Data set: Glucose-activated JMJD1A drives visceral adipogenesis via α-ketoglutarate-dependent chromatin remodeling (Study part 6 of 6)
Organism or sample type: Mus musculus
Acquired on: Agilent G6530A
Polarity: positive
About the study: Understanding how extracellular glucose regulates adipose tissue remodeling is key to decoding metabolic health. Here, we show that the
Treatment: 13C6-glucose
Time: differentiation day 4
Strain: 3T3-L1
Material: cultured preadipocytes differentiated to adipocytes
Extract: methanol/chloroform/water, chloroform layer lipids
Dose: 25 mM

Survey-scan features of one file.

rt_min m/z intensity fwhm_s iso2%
9.56 816.574 4.1e2 11 -
9.57 818.569 5.2e2 7 -
9.57 754.536 4.2e2 6 -
9.57 1461.129 3.6e2 7 -
9.58 1436.068 5.1e2 8 -
9.59 1538.105 3.8e2 8 -
9.60 1497.068 2.9e2 9 -
9.61 1434.043 1.1e3 6 -
9.61 735.869 5.7e2 3 -
9.62 735.436 1.0e3 5 -
9.62 736.396 3.9e2 5 -
9.62 664.486 3.0e2 5 -
9.64 795.573 5.2e2 12 -
9.66 749.605 3.8e2 9 -
9.66 122.094 2.9e2 7 -
9.67 672.494 6.6e2 8 -
9.67 1439.105 2.8e2 5 -
9.68 794.570 9.3e2 13 -
9.68 1437.106 4.7e2 11 -
9.69 771.573 9.1e2 9 -
9.69 727.512 3.0e2 6 -
9.70 172.144 5.5e2 12 -
9.70 754.528 3.8e2 7 -
9.70 414.306 3.0e2 8 -
9.71 719.557 8.2e2 6 -
9.71 312.325 4.9e2 9 -
9.71 1502.106 3.3e2 17 -
9.72 726.508 5.9e2 7 -
9.72 784.657 3.0e2 6 -
9.73 719.591 5.6e2 4 -
9.73 1496.104 5.1e2 8 72
9.73 810.687 4.8e2 5 -
9.73 183.090 3.1e2 8 -
9.75 163.133 3.2e2 21 -
9.75 1263.820 3.2e2 7 -
9.75 148.099 3.0e2 5 -
9.77 1452.087 1.2e3 13 43
9.77 771.582 8.9e2 8 -
9.77 769.604 7.4e2 10 -
9.77 366.368 4.3e2 5 -
9.77 760.853 4.1e2 8 -
9.78 758.954 6.4e2 5 -
9.78 759.412 5.4e2 9 -
9.78 760.318 5.1e2 6 -
9.78 760.252 4.3e2 6 -
9.78 776.528 4.1e2 7 -
9.78 697.512 2.8e2 5 -
9.79 694.516 7.0e2 9 63
9.79 760.092 4.8e2 5 -
9.79 248.164 4.0e2 27 -
9.79 133.087 3.0e2 11 -
9.80 706.538 7.3e2 3 -
9.80 760.201 4.0e2 5 -
9.80 1523.069 3.7e2 7 -
9.81 1564.120 8.0e2 9 53
9.81 705.565 5.0e2 7 -
9.81 174.128 4.7e2 14 -
9.81 312.322 4.0e2 3 -
9.82 729.574 5.8e2 7 -
9.82 428.380 3.7e2 29 -
9.82 760.366 3.6e2 3 -
9.82 698.529 3.3e2 8 -
9.83 467.408 4.4e2 5 -
9.83 1410.045 4.0e2 7 54
9.83 280.161 3.3e2 9 -
9.83 207.163 3.1e2 4 -
9.84 794.572 8.8e2 7 -
9.84 549.488 6.8e2 11 -
9.84 400.286 6.4e2 21 -
9.84 439.377 5.3e2 15 -
9.84 393.290 3.4e2 27 -
9.84 811.591 3.4e2 4 -
9.84 219.175 2.8e2 18 -
9.85 438.503 8.8e2 7 -
9.87 129.101 8.5e2 65 -
9.87 753.522 3.4e2 7 -
9.87 168.036 3.1e2 7 -
9.87 470.420 3.0e2 9 -
9.87 448.285 3.0e2 7 -
9.87 165.078 2.8e2 13 -
9.88 187.126 7.7e2 9 -
9.88 172.147 6.5e2 46 -
9.88 1472.063 6.1e2 7 -
9.88 1514.107 5.1e2 7 -
9.88 111.088 5.0e2 8 -
9.88 714.530 4.6e2 5 -
9.88 142.122 4.5e2 12 -
9.88 393.286 3.6e2 15 -
9.89 528.460 1.1e3 7 -
9.89 531.465 4.3e2 7 -
9.89 372.254 3.6e2 17 -
9.90 752.535 8.9e2 4 -
9.90 787.586 8.8e2 9 43
9.90 731.542 6.2e2 9 -
9.90 491.455 4.3e2 7 -
9.90 225.133 3.8e2 14 -
9.90 531.471 3.4e2 7 -
9.90 209.202 3.0e2 11 -
9.91 403.232 1.2e3 46 -
9.91 660.495 9.3e2 6 -
9.91 731.559 7.1e2 11 -
9.91 207.158 4.2e2 4 -
9.91 738.558 4.1e2 4 -
9.92 818.621 1.0e3 11 -
9.92 706.533 5.8e2 13 -
9.92 745.558 5.4e2 16 -
9.92 728.534 4.6e2 6 -
9.92 105.066 3.9e2 9 -
9.93 842.590 4.9e2 7 -
9.93 107.073 3.6e2 7 -
9.93 810.678 3.3e2 5 -
9.93 437.344 3.1e2 7 -
9.94 780.599 1.2e3 4 -
9.94 703.574 8.8e2 21 -
9.94 694.555 5.6e2 5 -
9.94 1406.016 4.8e2 5 -
9.94 576.506 3.9e2 13 -
9.95 706.541 6.2e2 9 -
9.95 819.624 4.9e2 9 -
9.95 1436.055 4.2e2 11 -
9.95 365.358 3.7e2 20 -
9.96 1528.117 7.6e2 7 -
9.96 1498.080 4.7e2 9 -
9.96 188.131 3.2e2 31 -
9.96 109.074 3.0e2 12 -
9.98 1510.096 4.5e2 3 -
9.99 493.423 8.6e2 7 -
9.99 419.309 3.4e2 5 -
9.99 127.083 3.0e2 11 -
10.00 575.502 7.9e2 12 -
10.00 1507.121 4.4e2 7 45
10.00 743.599 3.8e2 6 -
10.00 142.121 3.5e2 5 -
10.00 115.077 3.0e2 17 -
10.01 704.534 8.3e2 3 -
10.01 284.295 4.2e2 6 -
10.01 269.214 3.9e2 7 -
10.02 252.187 7.5e2 6 -
10.02 1510.079 5.5e2 4 62
10.02 470.414 3.2e2 4 -
10.03 812.595 6.4e2 11 33
10.03 678.511 3.3e2 5 -
10.03 1467.107 2.8e2 5 -
10.04 1554.139 7.9e2 7 59
10.04 426.367 7.0e2 27 -
10.04 1481.060 6.8e2 12 -
10.04 769.549 4.3e2 8 -
10.04 102.128 3.9e2 29 -
10.04 1497.134 3.2e2 5 -
10.05 1530.132 7.8e2 11 53
10.05 365.359 3.8e2 28 -
10.05 1468.088 3.3e2 5 -
10.08 842.610 7.5e2 9 -
10.08 1524.102 4.8e2 21 -
10.08 850.786 3.0e2 11 -
10.08 205.143 2.9e2 7 -
10.09 1486.072 8.1e2 7 57
10.09 796.577 7.4e2 11 -
10.09 1468.074 5.1e2 5 61
10.09 725.531 4.4e2 3 -
10.09 107.070 3.9e2 7 -
10.09 185.114 2.9e2 9 -
10.09 163.132 2.9e2 5 -
10.10 744.548 6.7e2 6 -
10.10 312.326 5.1e2 19 -
10.10 174.129 4.6e2 5 -
10.10 207.161 4.3e2 13 -
10.10 686.511 4.2e2 7 35
10.10 1434.084 2.9e2 5 -
10.11 1480.062 7.5e2 11 -
10.11 1438.034 3.9e2 8 -
10.11 1482.061 3.9e2 9 -
10.11 255.231 3.3e2 12 -
10.11 311.257 3.0e2 7 -
10.11 207.157 2.9e2 9 -
10.12 1456.051 8.0e2 6 59
10.12 414.304 3.4e2 22 -
10.12 561.501 3.0e2 4 -
10.13 797.587 6.8e2 5 -
10.14 778.585 5.9e2 11 -
10.14 109.075 3.6e2 15 -
10.15 780.581 3.4e2 4 -
10.15 472.439 3.0e2 13 -
10.17 824.579 8.3e2 9 24
10.17 806.614 5.2e2 3 -
10.17 818.592 4.7e2 17 -
10.17 142.122 3.9e2 19 -
10.17 225.130 3.3e2 7 -
10.19 710.511 1.0e3 7 -
10.19 1450.104 5.4e2 7 -
10.19 754.571 3.9e2 7 -
10.19 280.163 2.8e2 9 -
10.20 1452.122 8.2e2 7 -
10.20 524.500 5.0e2 8 -
10.20 506.491 4.6e2 7 -
10.20 174.125 4.1e2 4 -
10.20 357.299 3.5e2 8 -
10.20 794.572 3.2e2 5 -
10.21 1518.138 9.1e2 8 -
10.21 1480.123 6.2e2 7 -
10.21 1465.146 5.7e2 5 61
10.21 524.507 4.2e2 5 -
10.21 396.350 3.3e2 9 -
10.21 1490.133 3.1e2 8 -
10.22 1506.136 1.2e3 8 53
10.22 708.538 4.0e2 4 -
10.22 237.183 3.9e2 29 -
10.22 854.065 3.7e2 15 -
10.22 111.089 3.7e2 15 -
10.22 728.525 3.4e2 11 -
10.22 1509.119 2.9e2 11 -
10.23 868.638 4.9e2 9 -
10.23 436.343 4.6e2 9 -
10.23 756.555 3.7e2 12 -
10.23 779.592 3.1e2 9 -
10.23 207.164 3.0e2 7 -
10.24 519.441 9.4e2 7 -
10.24 252.187 7.6e2 31 -
10.24 1472.124 4.6e2 6 -
10.24 778.560 3.1e2 8 -
10.24 1542.122 3.0e2 11 -
10.25 1482.085 5.7e2 11 -
10.25 821.587 4.6e2 8 -
10.25 1484.086 3.5e2 9 -
10.25 105.068 3.1e2 3 -
10.25 1475.110 2.9e2 6 -
10.26 1438.069 7.6e2 6 -
10.26 800.580 7.2e2 10 18
10.26 163.134 3.1e2 21 -
10.27 448.289 3.7e2 44 -
10.27 522.450 3.3e2 8 -
10.29 1500.093 8.6e2 7 52
10.29 707.547 6.9e2 7 -
10.29 1476.111 6.4e2 9 -
10.29 100.112 5.8e2 5 -
10.29 1483.087 4.9e2 9 -
10.29 284.294 3.8e2 21 -
10.30 820.586 6.6e2 11 -
10.30 822.596 3.2e2 11 -
10.31 854.056 4.5e2 19 -
10.31 209.200 4.3e2 40 -
10.31 1478.130 4.0e2 15 -
10.32 1408.061 7.8e2 7 46
10.32 428.381 3.0e2 16 -
10.33 778.544 3.6e2 10 -
10.33 281.214 3.4e2 11 -
10.33 101.067 3.2e2 7 -
10.33 150.028 3.1e2 7 -
10.33 255.228 3.0e2 7 -
10.34 111.091 4.2e2 18 -
10.34 1441.036 3.4e2 7 -
10.35 797.591 1.2e3 8 -
10.35 187.128 7.4e2 53 -
10.35 1440.042 5.6e2 5 53
10.35 312.324 4.7e2 21 -
10.35 542.475 3.5e2 7 -
10.35 188.128 2.9e2 10 -
10.36 1348.008 5.1e2 5 34
10.36 434.265 3.4e2 4 -
10.36 754.550 3.4e2 5 -
10.36 533.494 3.0e2 9 -
10.37 707.575 1.2e3 7 -
10.37 708.563 3.0e2 4 -
10.38 339.343 4.8e2 21 -
10.38 827.593 3.7e2 11 -
10.38 1570.164 3.4e2 10 -
10.38 844.605 3.0e2 13 -
10.38 205.144 2.9e2 9 -
10.40 798.588 5.9e2 11 -
10.41 1555.192 3.8e2 6 -
10.41 1505.161 3.4e2 7 -
10.42 826.592 8.0e2 8 -
10.43 1554.164 5.8e2 15 -
10.43 225.133 2.8e2 9 -
10.44 816.586 1.1e3 9 -
10.44 1502.125 6.3e2 10 85
10.44 761.143 4.5e2 3 -
10.44 424.450 3.8e2 9 -
10.45 1533.161 3.8e2 8 -
10.45 693.990 3.2e2 37 -
10.46 759.581 7.2e2 4 -
10.46 1490.114 4.8e2 10 -
10.47 763.076 8.0e2 7 -
10.47 763.458 4.9e2 10 -
10.48 763.012 8.9e2 3 -
10.48 763.370 6.4e2 4 -
10.48 122.097 3.9e2 18 -
10.50 1544.152 9.9e2 9 -
10.50 1528.161 9.5e2 8 -
10.50 130.159 8.8e2 31 -
10.50 692.521 8.1e2 11 -
10.50 763.285 5.6e2 7 -
10.50 763.953 3.3e2 7 -
10.51 778.538 1.1e3 9 -
10.52 207.161 3.0e2 9 -
10.52 763.929 3.0e2 9 -
10.53 1461.100 1.1e3 7 18
10.53 199.170 3.2e2 14 -
10.54 1530.171 3.7e2 11 -
10.54 823.616 2.9e2 7 -
10.55 365.356 2.9e2 11 -
10.56 1514.111 3.4e2 10 -
10.57 1552.157 6.7e2 7 -
10.57 284.296 3.8e2 9 -
10.57 1570.158 3.0e2 11 -
10.58 752.573 1.0e3 9 -
10.58 751.540 8.2e2 4 -
10.58 1493.137 3.2e2 8 -
10.59 568.492 4.4e2 9 -
10.59 571.502 3.5e2 9 -
10.61 427.372 5.5e2 7 -
10.61 812.692 3.0e2 10 -
10.61 1515.107 2.9e2 5 -
10.61 183.087 2.9e2 5 -
10.62 854.059 5.2e2 24 -
10.62 756.558 4.6e2 6 -
10.62 174.126 4.2e2 9 -
10.62 704.522 2.9e2 4 -
10.62 188.131 2.9e2 21 -
10.63 255.232 2.8e2 9 -
10.64 1484.096 1.1e3 9 -
10.64 1486.112 8.4e2 10 25
10.64 207.160 4.1e2 15 -
10.64 530.477 4.0e2 9 -
10.64 150.028 3.0e2 19 -
10.66 1534.129 6.2e2 13 -
10.66 773.581 4.8e2 5 -
10.66 703.549 3.8e2 5 -
10.67 1485.097 1.2e3 8 36
10.67 172.145 7.7e2 16 -
10.68 791.613 9.3e2 12 -
10.68 1448.040 8.2e2 7 -
10.68 114.110 4.4e2 10 -
10.69 312.329 5.9e2 5 -
10.69 756.573 4.7e2 5 -
10.69 448.291 3.5e2 25 -
10.69 1580.184 3.0e2 8 -
10.69 183.093 2.9e2 7 -
10.69 788.026 2.9e2 7 -
10.69 184.072 2.8e2 13 -
10.71 448.285 2.8e2 6 -
10.72 758.579 1.2e3 9 -
10.73 1562.147 3.0e2 13 -
10.74 752.567 4.9e2 4 -
10.75 1478.104 5.8e2 12 -
10.75 799.601 5.0e2 17 -
10.75 1560.138 4.7e2 17 -
10.77 745.612 1.2e3 6 -
10.77 577.518 9.0e2 9 -
10.77 225.133 4.1e2 19 -
10.77 1534.156 3.9e2 5 -
10.77 524.518 3.5e2 11 -
10.78 780.564 1.0e3 6 -
10.78 1561.141 4.6e2 17 -
10.78 723.556 3.9e2 6 -
10.78 533.459 3.4e2 9 -
10.78 261.149 3.0e2 19 -
10.79 756.583 8.2e2 13 -
10.79 757.603 6.2e2 8 -
10.79 372.257 3.0e2 9 -
10.79 1498.075 2.8e2 12 -
10.81 753.567 6.0e2 3 -
10.81 1492.080 5.9e2 7 -
10.81 736.570 3.0e2 10 -
10.81 848.769 2.9e2 11 -
10.82 838.619 4.0e2 8 -
10.82 281.212 3.1e2 15 -
10.82 779.605 2.9e2 3 -
10.83 495.439 1.1e3 8 21
10.83 187.129 7.2e2 11 -
10.83 365.361 4.3e2 16 -
10.84 312.325 4.7e2 7 -
10.84 847.664 3.5e2 13 -
10.84 122.095 3.4e2 11 -
10.84 249.206 3.2e2 11 -
10.84 188.134 3.1e2 8 -
10.85 114.106 3.3e2 9 -
10.86 195.122 1.2e3 178 -
10.86 759.587 7.7e2 16 -
10.86 772.589 6.8e2 13 -
10.86 822.624 4.4e2 6 -
10.86 713.526 4.0e2 9 -
10.86 144.102 3.0e2 23 -
10.87 754.557 4.7e2 5 -
10.87 116.107 4.6e2 13 -
10.87 209.201 4.2e2 12 -
10.87 205.144 3.0e2 19 -
10.87 150.024 2.9e2 8 -
10.88 536.165 5.7e2 8 -
10.88 846.653 5.2e2 11 -
10.88 570.472 4.7e2 7 -
10.89 1500.074 8.8e2 10 55
10.89 712.527 8.1e2 9 -
10.89 1536.127 7.4e2 13 63
10.89 723.580 3.4e2 6 -
10.89 1528.140 2.9e2 11 -
10.90 187.126 7.8e2 10 -
10.90 311.257 7.1e2 10 -
10.90 288.252 5.8e2 4 -
10.90 269.216 4.9e2 23 -
